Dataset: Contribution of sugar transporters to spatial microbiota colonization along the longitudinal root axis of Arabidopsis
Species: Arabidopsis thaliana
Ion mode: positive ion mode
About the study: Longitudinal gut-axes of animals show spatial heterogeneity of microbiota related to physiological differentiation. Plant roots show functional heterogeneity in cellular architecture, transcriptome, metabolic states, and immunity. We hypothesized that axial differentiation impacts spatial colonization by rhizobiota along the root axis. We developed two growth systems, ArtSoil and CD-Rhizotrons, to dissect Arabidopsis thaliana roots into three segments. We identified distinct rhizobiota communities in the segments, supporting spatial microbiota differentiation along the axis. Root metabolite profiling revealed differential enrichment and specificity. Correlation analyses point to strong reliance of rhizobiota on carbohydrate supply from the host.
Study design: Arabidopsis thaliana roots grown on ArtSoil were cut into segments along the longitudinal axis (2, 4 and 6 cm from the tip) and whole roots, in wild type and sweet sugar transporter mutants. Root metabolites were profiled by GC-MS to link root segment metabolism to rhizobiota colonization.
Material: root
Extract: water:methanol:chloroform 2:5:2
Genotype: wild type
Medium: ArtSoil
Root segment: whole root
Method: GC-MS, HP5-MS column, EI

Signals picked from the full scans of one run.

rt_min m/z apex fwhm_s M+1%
13.44 245.152 3.6e5 1 22
13.44 75.028 3.2e5 2 -
13.44 203.116 2.1e5 1 -
13.44 347.166 1.5e5 2 30
13.44 229.120 1.2e5 2 -
13.44 139.069 1.0e5 1 -
13.44 131.075 9.4e4 2 -
13.44 128.088 8.5e4 1 -
13.44 116.053 7.3e4 2 -
13.44 173.111 5.7e4 2 -
13.44 145.092 5.7e4 1 -
13.44 230.112 5.4e4 2 -
13.44 114.074 5.3e4 1 -
13.44 130.068 5.3e4 2 -
13.44 362.189 5.2e4 1 29
13.44 301.160 5.0e4 1 -
13.44 100.058 4.8e4 1 -
13.44 204.115 4.5e4 1 -
13.44 188.093 4.2e4 1 -
13.44 142.068 4.0e4 1 -
13.44 273.145 4.0e4 1 -
13.44 74.048 1.3e5 2 -
13.45 73.048 1.3e6 2 -
13.45 133.047 5.6e4 1 -
13.45 147.067 6.6e5 2 16
13.45 218.084 4.7e5 1 -
13.45 219.077 2.2e5 1 -
13.45 149.053 1.1e5 2 -
13.45 257.104 9.3e4 1 27
13.45 133.015 7.3e4 1 -
13.45 233.099 5.3e4 1 -
13.45 131.036 5.1e4 2 -
13.45 217.077 2.3e6 1 -
13.45 450.214 3.4e5 1 40
13.45 305.144 1.6e5 1 27
13.45 191.093 1.2e5 1 17
13.45 169.068 4.6e4 1 18
13.45 129.071 4.0e4 2 -
13.50 292.136 4.9e4 2 27
13.56 295.084 1.1e5 1 23
